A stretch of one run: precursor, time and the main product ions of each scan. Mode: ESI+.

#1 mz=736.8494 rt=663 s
- 226.951  100
- 362.926  20
- 430.914  14
- 270.982  11
- 294.926  10
- 158.965  10
- 295.935  9
- 228.950  8
- 135.007  8
- 691.474  7
- 498.906  6
- 226.897  6
- 239.083  5
- 311.932  5
- 396.897  4
- 436.893  4
- 326.903  4
- 437.193  4
- 336.931  4
- 532.908  4
- 447.902  4
- 691.521  4
- 692.529  4
- 190.037  4
- 267.961  4

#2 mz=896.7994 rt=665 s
- 226.952  100
- 216.926  25
- 362.926  24
- 430.914  22
- 158.969  22
- 218.913  18
- 352.883  18
- 420.881  16
- 236.145  12
- 270.976  11
- 294.927  10
- 404.914  9
- 200.963  8
- 216.899  8
- 336.928  8
- 540.888  7
- 488.835  7
- 202.995  5
- 536.994  5
- 692.848  5
- 298.026  5
- 422.888  5
- 390.940  5
- 283.012  5

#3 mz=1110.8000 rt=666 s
- 226.952  100
- 430.912  85
- 362.922  40
- 430.873  23
- 566.884  22
- 702.862  22
- 294.930  20
- 634.878  18
- 498.873  16
- 498.912  15
- 567.881  10
- 431.907  9
- 158.959  8
- 770.852  8
- 499.902  7
- 362.856  7
- 635.874  7
- 295.938  6
- 404.927  6
- 270.977  6
- 160.972  5
- 218.924  5
- 336.916  5
- 135.005  5
- 176.058  5
- 770.817  4
- 838.804  4
- 175.019  4
- 498.829  4
- 243.933  4
- 430.833  4
- 608.432  4
- 584.930  4
- 634.030  4
- 906.503  4

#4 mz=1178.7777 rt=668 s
- 226.953  100
- 430.909  81
- 362.924  49
- 498.901  39
- 566.885  34
- 634.885  25
- 702.865  19
- 158.964  18
- 634.855  18
- 770.881  14
- 294.940  13
- 770.810  13
- 270.970  13
- 702.812  12
- 362.869  9
- 227.958  9
- 906.781  8
- 635.884  8
- 265.962  8
- 838.851  8
- 838.803  7
- 634.804  7
- 897.974  7
- 558.829  6
- 296.024  6
- 974.848  6
- 856.892  6
- 633.930  5
- 567.863  5
- 474.918  5
- 567.723  5
- 634.665  5
- 906.840  5
- 750.311  5

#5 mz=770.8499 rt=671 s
- 226.951  100
- 158.965  16
- 362.926  15
- 430.908  9
- 294.942  6
- 227.948  4
- 226.864  2

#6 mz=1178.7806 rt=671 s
- 226.949  100
- 430.911  90
- 362.924  62
- 498.900  56
- 566.879  42
- 634.873  41
- 770.838  24
- 294.939  20
- 702.861  19
- 158.963  17
- 499.906  10
- 906.770  9
- 269.988  9
- 431.916  9
- 395.215  9
- 906.860  9
- 363.934  8
- 703.864  8
- 200.955  8
- 227.955  8
- 552.964  7
- 567.883  7
- 501.983  7
- 760.789  7
- 494.286  6
- 630.195  6
- 362.855  6
- 497.958  6
- 641.181  6
- 673.339  6
- 435.898  6
- 977.613  6
- 838.759  6
- 216.917  6
- 437.190  6
- 420.876  6

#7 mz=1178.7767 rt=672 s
- 226.953  100
- 430.918  85
- 566.893  64
- 362.927  60
- 498.908  50
- 634.882  48
- 702.858  28
- 770.836  23
- 158.968  19
- 567.881  18
- 227.953  15
- 838.787  13
- 498.852  13
- 336.917  12
- 702.806  12
- 838.858  11
- 226.906  10
- 431.900  9
- 437.201  8
- 498.782  8
- 216.926  7
- 906.810  7
- 294.940  7
- 200.955  7
- 542.948  7
- 298.984  7
- 542.978  7
- 162.039  6
- 635.899  6
- 499.857  6
- 270.965  6
- 432.916  6
- 582.789  6
- 634.745  6

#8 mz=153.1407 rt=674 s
- 153.141  100
- 125.108  11
- 137.109  6
- 111.092  4
- 96.081  4

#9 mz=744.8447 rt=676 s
- 200.953  100
- 270.975  52
- 226.949  41
- 135.006  39
- 336.923  21
- 268.949  14
- 158.961  13
- 362.932  11
- 269.989  9
- 270.912  9
- 243.946  9
- 472.892  7
- 620.539  6
- 317.901  6
- 203.095  5
- 204.000  5
- 390.987  5

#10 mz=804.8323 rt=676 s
- 226.952  100
- 362.927  35
- 430.915  20
- 294.929  18
- 498.904  18
- 227.949  16
- 566.898  11
- 158.962  10
- 802.660  8
- 200.957  8
- 430.867  8
- 432.917  8
- 532.909  6
- 175.024  6
- 294.875  5
- 336.930  5
- 801.633  5
- 378.910  5
- 158.928  5
- 475.950  5
- 498.856  5
- 327.186  5
- 462.858  5

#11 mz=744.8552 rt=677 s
- 200.952  100
- 270.977  71
- 226.951  55
- 135.004  22
- 336.921  20
- 176.064  14
- 158.962  12
- 268.930  11
- 430.910  10
- 404.970  10
- 362.922  8
- 269.985  8
- 271.999  8
- 201.957  7
- 437.185  7
- 227.954  7
- 265.960  7
- 216.923  6
- 474.916  6
- 271.974  6
- 338.974  6
- 404.896  6
- 351.147  6
- 336.977  6
- 202.997  5
- 674.618  5
- 686.201  5
- 472.835  5

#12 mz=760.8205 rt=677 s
- 226.950  100
- 200.948  33
- 216.924  28
- 352.900  23
- 158.962  20
- 135.006  11
- 270.980  8
- 420.865  8
- 352.849  8
- 286.969  8
- 362.928  7
- 218.919  7
- 418.986  7
- 299.203  6
- 348.981  6
- 207.028  6
- 283.989  5
- 294.949  5
- 346.035  5
- 354.885  5
- 356.982  5

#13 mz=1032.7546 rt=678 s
- 226.952  100
- 362.918  32
- 420.883  22
- 270.978  18
- 352.875  10
- 430.904  10
- 336.927  10
- 158.964  9
- 556.862  9
- 472.898  8
- 422.879  8
- 437.173  8
- 423.943  8
- 488.865  8
- 176.066  8
- 702.846  8
- 200.944  7
- 411.160  7
- 634.896  7
- 760.802  7
- 498.883  7
- 625.882  7
- 608.858  6
- 490.843  6
- 373.238  6
- 583.804  6
- 135.006  6
- 501.949  6
- 692.997  6
- 110.112  6
- 566.598  5
- 452.979  5
- 310.328  5
- 566.873  5

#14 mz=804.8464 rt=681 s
- 226.952  100
- 362.922  22
- 430.906  18
- 294.931  15
- 158.970  12
- 270.981  8
- 498.914  7
- 498.883  6
- 566.886  5
- 200.944  4
- 634.876  4
- 802.664  4
- 465.193  4
- 437.176  4
- 336.905  3
- 326.904  3
- 286.988  3
- 175.043  3
- 146.984  3
- 378.916  3
- 398.978  3

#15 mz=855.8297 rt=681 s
- 226.950  100
- 158.972  28
- 243.943  18
- 430.912  18
- 311.926  15
- 158.951  13
- 447.881  12
- 311.993  12
- 312.041  11
- 135.005  10
- 200.946  10
- 362.933  10
- 311.000  10
- 465.221  9
- 294.927  9
- 270.975  8
- 227.954  8
- 515.889  7
- 218.924  6
- 243.008  6
- 472.917  6
- 528.839  6
- 244.972  6
- 379.905  6
- 474.952  6
- 462.900  6
- 272.005  5

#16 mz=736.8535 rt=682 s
- 226.952  100
- 362.922  18
- 158.966  13
- 294.938  12
- 430.908  10
- 200.950  6
- 184.074  5
- 270.974  5
- 397.006  4
- 379.907  4
- 634.862  4
- 298.986  3
- 227.956  3
- 352.881  3
- 437.189  3
- 498.867  3
- 308.962  3
- 363.922  3
- 326.943  3
- 328.989  3
- 297.979  3
- 270.901  3
- 354.848  3
- 463.214  3
- 536.876  3
- 256.961  2

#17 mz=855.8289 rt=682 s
- 226.950  100
- 243.935  27
- 200.952  21
- 430.908  20
- 362.924  18
- 158.964  16
- 294.940  13
- 379.909  12
- 447.901  11
- 107.970  11
- 244.981  10
- 135.004  8
- 176.066  8
- 314.974  8
- 311.926  7
- 294.912  7
- 167.061  6
- 312.028  6
- 560.170  6
- 311.000  6
- 540.898  6
- 418.867  6
- 362.873  5
- 184.892  5
- 566.883  5
- 148.970  5
- 314.863  5

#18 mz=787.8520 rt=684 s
- 226.951  100
- 362.927  18
- 158.965  17
- 243.939  9
- 175.036  8
- 176.068  7
- 430.914  7
- 312.036  7
- 134.023  7
- 311.922  6
- 227.958  6
- 447.907  6
- 135.002  6
- 311.008  6
- 200.956  5
- 243.990  5
- 379.894  4
- 313.025  4
- 309.033  4
- 315.064  4
- 202.985  4
- 308.966  4
- 720.943  3
- 107.972  3
- 587.544  3
- 228.962  3
- 185.086  3

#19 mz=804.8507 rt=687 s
- 226.950  100
- 362.922  44
- 430.909  21
- 158.966  15
- 294.934  12
- 498.900  11
- 270.975  7
- 363.934  6
- 634.887  6
- 227.960  6
- 566.874  6
- 396.897  5
- 566.912  5
- 327.222  5
- 256.955  5
- 435.188  4
- 216.915  4
- 162.053  4
- 634.856  4
- 702.864  4
- 330.067  4
- 211.257  4
- 352.903  4
- 310.981  3
- 134.994  3

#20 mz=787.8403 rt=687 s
- 226.954  100
- 243.937  18
- 158.964  18
- 362.922  13
- 312.041  11
- 270.978  11
- 380.992  11
- 311.932  9
- 200.953  8
- 336.906  8
- 135.010  7
- 226.911  7
- 176.063  7
- 380.925  7
- 447.889  7
- 294.921  7
- 107.974  6
- 294.901  6
- 229.022  5
- 294.958  5
- 175.956  5
- 540.908  5
- 172.982  4
- 211.093  4
- 158.940  4
- 312.007  4
- 327.192  4
- 307.943  4
- 226.765  4
- 273.088  4
- 399.970  4
- 557.202  4
- 750.571  4

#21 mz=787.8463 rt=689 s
- 226.953  100
- 158.968  25
- 243.946  17
- 362.921  15
- 200.945  14
- 379.905  13
- 312.038  13
- 430.918  13
- 226.907  12
- 310.993  10
- 447.912  9
- 498.902  9
- 336.928  9
- 176.068  9
- 184.073  8
- 270.955  6
- 294.947  6
- 270.974  6
- 312.974  6
- 135.009  5
- 189.018  5
- 308.951  5
- 610.920  5
- 175.037  5
- 311.928  5
- 444.895  5
- 244.974  5
- 320.022  5
- 566.885  5
- 234.004  5
- 310.932  5
- 474.933  5
- 211.150  5
- 214.073  4
- 307.988  4

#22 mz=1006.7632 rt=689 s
- 226.955  100
- 362.929  40
- 430.913  27
- 430.887  25
- 498.894  16
- 158.962  15
- 294.939  9
- 566.888  8
- 634.877  7
- 135.005  7
- 532.868  7
- 830.808  7
- 140.066  6
- 460.883  6
- 352.891  6
- 396.933  5
- 770.878  5
- 281.004  5
- 394.906  5
- 268.961  5

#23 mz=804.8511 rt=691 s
- 226.951  100
- 430.906  30
- 362.924  26
- 158.969  13
- 294.943  12
- 670.613  9
- 227.957  8
- 566.894  8
- 200.958  8
- 336.925  7
- 498.905  7
- 270.977  6
- 540.883  6
- 466.229  5
- 228.961  5
- 379.910  4
- 421.182  4
- 464.872  4
- 702.863  4
- 801.570  4
- 499.902  4
- 431.913  4
- 482.223  4
- 134.022  4
- 770.869  4
- 472.893  4
- 531.986  4

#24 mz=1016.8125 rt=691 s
- 226.949  100
- 270.981  52
- 404.913  28
- 158.966  23
- 336.923  22
- 200.952  21
- 362.920  20
- 406.938  18
- 430.926  15
- 472.905  15
- 294.939  12
- 336.881  11
- 674.629  11
- 474.940  10
- 540.897  10
- 312.032  9
- 134.986  9
- 541.900  8
- 268.961  8
- 439.145  8
- 227.955  7
- 337.981  7
- 610.945  6
- 299.043  6
- 463.196  6
- 491.950  6
- 542.939  5
- 566.887  5
- 270.929  5
- 354.908  5
- 447.907  5
- 1014.406  5

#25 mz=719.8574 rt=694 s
- 226.952  100
- 158.965  19
- 176.068  13
- 244.975  12
- 243.944  11
- 135.002  10
- 315.001  8
- 270.982  7
- 243.915  7
- 362.907  6
- 175.029  6
- 308.992  5
- 314.093  5
- 447.889  5
- 132.989  5
- 309.992  4
- 311.928  4
- 265.948  4
- 312.990  4

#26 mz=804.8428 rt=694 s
- 226.950  100
- 362.922  42
- 430.912  20
- 294.934  13
- 634.860  10
- 158.967  9
- 533.031  7
- 362.868  7
- 566.865  6
- 270.975  6
- 200.960  6
- 227.959  5
- 702.832  5
- 390.869  5
- 498.916  4
- 465.225  4
- 437.191  4
- 265.963  4
- 244.964  4
- 176.018  4
- 243.930  4
- 121.070  4
- 630.255  4
- 312.040  4
- 530.829  4
- 619.882  4

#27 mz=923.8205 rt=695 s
- 226.954  100
- 362.919  21
- 270.980  20
- 294.945  16
- 243.938  16
- 158.963  15
- 312.030  12
- 294.923  11
- 379.920  11
- 498.902  10
- 463.197  10
- 447.906  9
- 200.953  8
- 430.916  8
- 227.953  7
- 135.003  7
- 268.966  6
- 336.914  6
- 566.881  5
- 134.007  5
- 226.881  5
- 421.228  5
- 311.945  5
- 405.898  5
- 256.964  5
- 431.929  5
- 515.855  5
- 382.848  5
- 448.926  5
- 430.804  4
- 514.917  4

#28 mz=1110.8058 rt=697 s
- 226.954  100
- 430.915  97
- 362.928  86
- 566.896  50
- 498.897  46
- 634.875  30
- 158.968  27
- 362.883  25
- 294.945  17
- 566.832  13
- 294.920  13
- 770.837  13
- 431.920  12
- 702.861  12
- 226.901  10
- 499.922  10
- 363.929  8
- 135.001  7
- 364.929  6
- 940.678  6
- 567.805  6
- 703.842  5
- 162.052  5
- 838.812  5
- 227.949  5
- 703.889  5
- 432.880  5
- 482.910  5
- 498.814  5
- 530.850  5
- 634.714  5
- 634.759  5

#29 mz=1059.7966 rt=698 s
- 226.954  100
- 362.926  24
- 430.913  21
- 447.909  18
- 498.885  15
- 312.038  13
- 379.910  13
- 498.917  13
- 270.975  10
- 135.001  9
- 243.949  9
- 158.969  8
- 227.954  8
- 651.854  7
- 514.987  7
- 448.950  7
- 311.903  7
- 294.948  7
- 362.873  7
- 301.197  6
- 448.028  6
- 129.986  6
- 583.912  6
- 448.905  5
- 437.195  5
- 702.875  5
- 719.876  5
- 770.858  5
- 515.877  5
- 472.872  5
- 572.932  5
- 906.870  5
- 378.905  5
- 401.929  5
- 516.904  5
- 556.878  5

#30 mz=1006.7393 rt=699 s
- 226.951  100
- 362.927  38
- 430.906  22
- 498.891  14
- 294.936  13
- 158.962  10
- 566.902  9
- 634.889  8
- 460.845  7
- 270.975  7
- 431.931  6
- 447.918  6
- 227.960  6
- 362.862  6
- 301.218  6
- 135.002  6
- 489.873  6
- 573.168  6
- 200.954  5
- 258.953  5
- 959.614  5
- 318.906  5
- 447.889  5
- 463.221  5
- 465.226  5
- 485.061  5
- 532.882  5

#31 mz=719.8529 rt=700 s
- 226.951  100
- 158.967  36
- 243.932  18
- 244.988  14
- 175.039  12
- 200.949  9
- 176.071  9
- 447.924  9
- 311.006  9
- 243.884  9
- 135.005  8
- 107.961  7
- 243.995  7
- 311.976  7
- 176.027  7
- 336.905  7
- 270.964  7
- 362.909  6
- 447.893  5
- 308.959  5
- 517.011  5
- 310.936  5

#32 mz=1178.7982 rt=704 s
- 226.953  100
- 430.916  76
- 498.902  48
- 362.927  46
- 634.876  32
- 702.875  28
- 566.892  27
- 158.962  16
- 770.869  14
- 431.912  9
- 567.915  9
- 631.259  7
- 499.898  7
- 702.782  7
- 635.889  6
- 704.884  5
- 134.999  5
- 669.155  5
- 290.982  5
- 567.877  5
- 838.836  5
- 906.828  5
- 770.782  5
- 200.945  5
- 635.855  5
- 540.895  4
- 255.977  4
- 294.908  4
- 498.838  4
- 294.932  4
- 437.190  4
- 1042.810  4
- 993.859  4
- 270.988  4
- 216.095  4
- 239.110  4

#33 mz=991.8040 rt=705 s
- 226.953  100
- 362.923  30
- 294.944  20
- 447.890  12
- 430.906  11
- 270.978  10
- 158.963  10
- 158.933  8
- 379.914  7
- 437.180  7
- 515.879  7
- 446.847  7
- 515.986  6
- 634.898  6
- 174.949  6
- 148.963  6
- 200.954  6
- 566.881  6
- 583.979  6
- 583.895  5
- 465.211  5
- 528.848  5
- 303.155  5
- 303.989  5
- 855.900  5
- 404.932  5
- 135.004  5
- 184.963  5
- 227.959  5
- 329.052  5
- 176.052  5
- 308.953  5
- 437.145  5
- 540.885  4
- 378.952  4
- 651.865  4

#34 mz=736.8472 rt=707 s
- 226.953  100
- 362.925  22
- 158.966  21
- 430.910  12
- 227.956  8
- 566.884  8
- 270.983  7
- 431.915  6
- 294.925  6
- 498.902  5
- 312.015  5
- 634.893  5
- 671.193  5
- 243.939  4
- 437.191  4
- 499.866  4
- 271.982  4
- 530.799  4
- 362.836  4
- 283.997  4

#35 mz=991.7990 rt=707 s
- 226.951  100
- 430.915  26
- 158.970  24
- 447.912  21
- 294.942  16
- 243.945  15
- 498.907  13
- 362.952  12
- 294.921  12
- 312.037  11
- 362.912  10
- 200.967  10
- 583.892  8
- 448.934  8
- 515.901  8
- 516.010  8
- 566.902  7
- 310.933  7
- 276.954  7
- 176.038  6
- 448.974  6
- 514.975  6
- 463.168  6
- 269.982  5
- 378.080  5
- 449.006  5
- 376.034  5
- 302.998  5
- 380.950  5

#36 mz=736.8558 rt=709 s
- 226.952  100
- 362.930  35
- 158.966  19
- 430.913  9
- 294.941  6
- 227.952  5
- 226.891  5
- 498.868  5
- 363.935  5
- 270.992  4
- 498.913  4
- 634.873  4
- 228.955  4
- 260.941  4
- 379.918  4
- 381.257  3
- 315.001  3
- 326.900  3
- 294.894  3

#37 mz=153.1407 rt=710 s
- 153.140  100
- 125.110  11
- 96.086  5
- 137.102  4
- 116.056  3
- 136.098  3

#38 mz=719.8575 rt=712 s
- 226.951  100
- 243.940  33
- 158.965  30
- 362.925  19
- 200.944  13
- 135.001  12
- 176.069  10
- 244.980  10
- 312.043  7
- 227.954  7
- 313.975  7
- 107.961  6
- 270.987  6
- 472.889  6
- 158.913  6
- 225.007  6
- 311.943  6
- 313.820  6
- 378.903  6
- 243.977  6
- 311.921  6
- 140.931  5
- 336.937  5
- 431.134  5

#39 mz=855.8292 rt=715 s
- 226.952  100
- 243.943  29
- 430.898  19
- 379.892  15
- 362.925  14
- 311.007  12
- 310.926  11
- 270.981  11
- 158.961  10
- 312.039  10
- 312.014  8
- 311.922  8
- 294.929  8
- 380.940  7
- 243.895  7
- 227.951  7
- 406.951  6
- 256.955  6
- 336.914  5
- 498.892  5
- 310.966  5
- 378.930  5
- 386.962  5
- 451.963  5

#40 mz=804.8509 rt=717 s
- 226.950  100
- 430.911  33
- 362.924  32
- 294.937  17
- 158.969  15
- 135.009  8
- 430.861  7
- 702.862  5
- 176.059  5
- 498.894  5
- 566.887  5
- 200.962  4
- 243.948  4
- 392.999  4
- 464.898  4
- 200.942  4

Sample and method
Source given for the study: animalia
MS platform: maXis
Preparation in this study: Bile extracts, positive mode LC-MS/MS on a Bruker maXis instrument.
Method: positive mode LC-MS/MS, maXis
Material: bile
Project: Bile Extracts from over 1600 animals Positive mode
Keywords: Bile Acids, Animals, Bile Salts
Repository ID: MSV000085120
